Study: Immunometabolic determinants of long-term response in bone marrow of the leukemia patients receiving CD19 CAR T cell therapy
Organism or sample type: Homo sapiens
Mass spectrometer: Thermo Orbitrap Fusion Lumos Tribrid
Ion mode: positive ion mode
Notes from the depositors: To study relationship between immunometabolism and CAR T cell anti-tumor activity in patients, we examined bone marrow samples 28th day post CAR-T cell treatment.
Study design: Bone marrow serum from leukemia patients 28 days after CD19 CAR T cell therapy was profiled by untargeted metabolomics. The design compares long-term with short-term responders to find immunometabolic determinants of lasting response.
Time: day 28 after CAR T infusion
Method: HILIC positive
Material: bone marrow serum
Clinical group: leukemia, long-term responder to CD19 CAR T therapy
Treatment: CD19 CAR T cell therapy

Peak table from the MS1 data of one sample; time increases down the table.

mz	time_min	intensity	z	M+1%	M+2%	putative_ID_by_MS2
456.353	1.00	1.4e7	1	25	-	C22H50NO8+
558.421	1.00	1.1e7	1	31	-
398.311	1.00	8.5e6	1	20	-
616.463	1.00	8.2e6	1	37	-
528.392	1.00	7.1e6	2	59	-
477.358	1.00	6.3e6	2	54	-
407.388	1.00	5.9e6	1	22	-
718.531	1.00	5.7e6	1	44	-
448.338	1.00	5.0e6	2	38	-
353.268	1.00	4.3e6	-	-	-
557.413	1.00	3.4e6	2	56	-
425.399	1.00	3.1e6	-	-	-
443.410	1.00	3.1e6	-	-	-
96.044	1.00	3.0e6	-	-	-
423.383	1.00	2.3e6	1	25	-
299.139	1.01	5.7e7	1	18	-	C17H19N2O3+
585.270	1.01	2.1e7	1	31	-
521.385	1.01	2.0e7	2	48	-
199.169	1.01	1.6e7	-	-	-	C12H23O2+
470.350	1.01	1.4e7	2	50	-
499.371	1.01	1.3e7	2	53	-
181.159	1.01	1.3e7	-	-	-
283.108	1.01	1.3e7	1	13	-
584.263	1.01	1.2e7	-	-	-
550.406	1.01	1.1e7	2	61	-
500.379	1.01	1.1e7	-	-	-
602.447	1.01	7.9e6	1	31	-
163.148	1.01	7.9e6	-	-	-
561.487	1.01	7.2e6	1	35	11
601.440	1.01	7.2e6	2	57	-
660.489	1.01	6.3e6	-	-	-
762.556	1.01	5.3e6	1	40	-
579.426	1.01	4.7e6	2	62	-
581.239	1.01	4.0e6	-	-	-
340.269	1.01	3.8e6	-	-	-
415.212	1.02	9.5e7	1	26	-
432.238	1.02	3.6e7	1	26	-
492.364	1.02	2.0e7	2	56	-
543.398	1.02	1.9e7	2	55	-
572.418	1.02	1.3e7	2	57	-
594.432	1.02	1.1e7	-	-	-
441.330	1.02	8.7e6	-	-	-
442.337	1.02	8.0e6	-	-	-
704.515	1.02	5.4e6	-	-	-
623.453	1.02	5.2e6	-	-	-
295.227	1.02	5.2e6	-	-	-
228.196	1.02	4.4e6	-	-	-
135.080	1.02	3.9e6	-	-	-
179.143	1.02	3.8e6	-	-	-
557.456	1.02	3.3e6	-	-	-
523.435	1.02	3.0e6	-	-	-
592.493	1.02	2.7e6	-	-	-
533.456	1.02	2.5e6	-	-	-
107.085	1.02	2.3e6	-	-	-
161.132	1.02	2.1e6	-	-	-
281.248	1.03	6.3e7	1	19	-	C18H33O2+
240.181	1.03	5.9e7	-	-	-
299.258	1.03	5.0e7	1	18	-
279.232	1.03	3.4e7	-	-	-	C18H31O2+
263.237	1.03	2.7e7	1	19	-
514.377	1.03	2.5e7	-	-	-
485.356	1.03	2.5e7	2	56	-
565.411	1.03	2.3e7	2	51	-
463.343	1.03	2.0e7	2	47	-
577.482	1.03	1.5e7	-	-	-
253.253	1.03	1.5e7	-	-	-
317.269	1.03	1.2e7	-	-	-
245.226	1.03	1.1e7	1	15	-
595.493	1.03	8.8e6	-	-	-
559.472	1.03	8.1e6	1	36	-
575.467	1.03	7.8e6	-	-	-
91.054	1.03	7.0e6	-	-	-
391.357	1.03	6.6e6	-	-	-
579.497	1.03	6.3e6	-	-	-
95.086	1.03	6.1e6	-	-	-
118.065	1.03	5.5e6	-	-	-
646.472	1.03	5.3e6	-	-	-
81.070	1.03	4.7e6	-	-	-
105.070	1.03	4.3e6	-	-	-
109.101	1.03	4.0e6	-	-	-
748.541	1.03	3.9e6	-	-	-
593.477	1.03	2.9e6	-	-	-
80.049	1.03	2.3e6	-	-	-
495.404	1.03	2.3e6	-	-	-
505.425	1.03	2.1e6	-	-	-
147.117	1.03	2.0e6	-	-	-
478.348	1.04	1.9e7	-	-	-
456.335	1.04	1.3e7	-	-	-
469.388	1.04	1.2e7	-	-	-
251.201	1.04	4.6e6	-	-	-
521.420	1.04	3.7e6	1	35	-
178.289	1.05	9.2e6	-	-	-
758.569	1.06	9.4e7	1	45	-	PC 34:2, C42H80NO8P [M+H]+
782.569	1.06	7.4e7	1	48	-
786.599	1.06	2.2e7	1	48	-	PC 36:2, C44H84NO8P [M+H]+
768.589	1.06	5.5e6	-	-	-	PC O-36:4, C44H82NO7P [M+H]+
756.552	1.06	3.0e6	-	-	-
231.355	1.07	2.2e6	-	-	-
235.181	1.08	8.1e9	1	15	1	C14H23N2O+
86.096	1.08	1.1e8	1	4	-	C5H12N+
234.687	1.08	4.1e6	-	-	-
104.524	1.08	2.5e6	-	-	-
469.354	1.08	2.3e6	-	-	-
236.178	1.09	4.6e7	1	7	-
257.162	1.09	5.1e6	-	-	-
202.216	1.09	2.7e6	-	-	-
729.590	1.10	3.8e6	1	51	-	C41H81N2O6P [M+H]+
239.102	1.10	2.2e6	-	-	-
703.575	1.11	1.4e7	1	55	-
701.560	1.11	1.0e7	-	-	-	C39H78N2O6P+
75.044	1.11	4.6e6	-	-	-
74.060	1.11	4.5e6	-	-	-
675.543	1.12	2.5e6	1	39	-	C37H75N2O6P [M+H]+
125.107	1.12	2.2e6	-	-	-	C7H13N2+
786.599	1.14	9.2e6	1	57	14	PC 36:2, C44H84NO8P [M+H]+
761.586	1.14	5.4e6	1	26	-
426.358	1.16	6.7e6	1	36	-	C25H48NO4+
424.342	1.16	5.1e6	1	29	-	C25H46NO4+
178.291	1.16	4.0e6	-	-	-
235.207	1.17	3.9e6	-	-	-
236.195	1.17	2.8e6	-	-	-
100.076	1.19	6.4e6	-	-	-
235.170	1.20	1.2e7	-	-	-
480.345	1.20	3.5e6	1	32	-	C24H51NO6P+
400.342	1.20	2.5e6	1	30	-	C23H46NO4+
524.371	1.21	8.0e7	1	26	5	LPC 18:0, C26H54NO7P [M+H]+
522.355	1.21	3.6e7	1	27	-	LPC 18:1, C26H52NO7P [M+H]+
544.340	1.21	1.3e7	1	35	-	C26H52NNaO7P+
74.060	1.21	7.2e6	-	-	-
184.073	1.21	3.9e6	-	-	-	C5H15NO4P+
510.355	1.21	3.7e6	1	31	-
568.339	1.21	2.6e6	1	31	-	LPC 22:6, C30H50NO7P [M+H]+
546.354	1.21	2.4e6	1	40	-
496.340	1.21	9.2e7	1	26	5	LPC 16:0, C24H50NO7P [M+H]+
520.340	1.21	1.9e7	1	25	-	LPC 18:2, C26H50NO7P [M+H]+
122.096	1.22	5.3e6	-	-	-	C8H12N+
83.060	1.23	2.4e6	-	-	-
137.071	1.29	2.8e6	1	9	-	C7H9N2O+
299.139	1.30	4.7e7	1	17	-	C17H19N2O3+
585.270	1.30	2.4e7	1	33	7
122.096	1.30	8.1e6	1	9	-	C8H12N+
283.108	1.30	5.7e6	-	-	-	C16H15N2O3+
584.263	1.30	5.0e6	-	-	-
581.239	1.30	2.6e6	1	43	16
86.096	1.34	4.3e6	-	-	-	C5H12N+
559.472	1.34	2.8e6	1	31	-	C36H63O4+
317.269	1.34	2.8e6	1	21	-	C18H37O4+
614.535	1.34	2.8e6	1	47	-
236.178	1.34	2.6e6	-	-	-
532.251	1.34	2.4e6	-	-	-
281.248	1.35	1.4e7	1	19	-	C18H33O2+
299.258	1.35	1.1e7	1	19	-	C18H35O3+
469.389	1.35	1.1e7	1	32	-	C28H53O5+
279.232	1.35	1.1e7	1	20	-	C18H31O2+
577.482	1.35	6.6e6	1	37	-	C36H65O5+
263.237	1.35	5.6e6	1	20	-	C18H31O+
595.493	1.35	4.0e6	1	41	-	C36H67O6+
253.253	1.35	3.3e6	1	21	-	C17H33O+
579.497	1.35	2.8e6	1	46	-
435.347	1.35	2.5e6	1	32	-
433.368	1.35	2.5e6	1	31	-
277.216	1.35	2.4e6	1	20	-
612.520	1.35	2.4e6	1	39	-
391.357	1.35	2.2e6	1	30	-
597.508	1.35	2.2e6	1	35	-
575.467	1.35	2.2e6	1	36	-	C36H63O5+
245.226	1.35	2.1e6	1	24	-
405.373	1.35	2.1e6	1	30	-
95.085	1.35	2.1e6	-	-	-
251.201	1.36	2.7e6	1	16	-	C16H27O2+
297.243	1.36	2.4e6	1	21	-
207.174	1.36	2.1e6	-	-	-
118.065	1.36	2.0e6	-	-	-
521.420	1.40	1.2e7	1	34	-
503.409	1.40	2.3e6	1	34	-
539.430	1.40	2.1e6	1	32	-	C32H59O6+
123.055	1.44	3.2e6	-	-	-	Nicotinamide, C6H6N2O [M+H]+
100.076	1.45	3.7e7	-	-	-
175.087	1.45	4.3e6	1	12	-
74.096	1.45	2.2e6	-	-	-
130.065	1.45	2.0e6	-	-	-
100.076	1.48	1.0e8	1	5	-
100.076	1.50	7.9e7	1	6	-
226.180	1.51	2.5e6	1	13	-
125.107	1.52	6.4e6	1	8	-	C7H13N2+
122.096	1.53	4.8e6	-	-	-	C8H12N+
74.096	1.53	2.0e6	-	-	-
181.072	1.59	1.8e7	1	8	-
123.055	1.60	1.4e7	1	6	1	Nicotinamide, C6H6N2O [M+H]+
125.107	1.62	3.4e6	-	-	-	C7H13N2+
122.096	1.63	3.8e6	-	-	-	C8H12N+
83.060	1.64	2.4e6	-	-	-
125.107	1.65	4.5e6	-	-	-	C7H13N2+
218.092	1.67	7.2e6	1	14	-	C11H12N3O2+
185.128	1.68	1.1e7	1	10	-	C9H17N2O2+
74.096	1.68	2.4e6	-	-	-
703.574	1.70	2.3e6	1	43	-
83.060	1.72	2.3e6	-	-	-
122.096	1.73	4.3e6	-	-	-	C8H12N+
122.096	1.80	4.9e6	-	-	-	C8H12N+
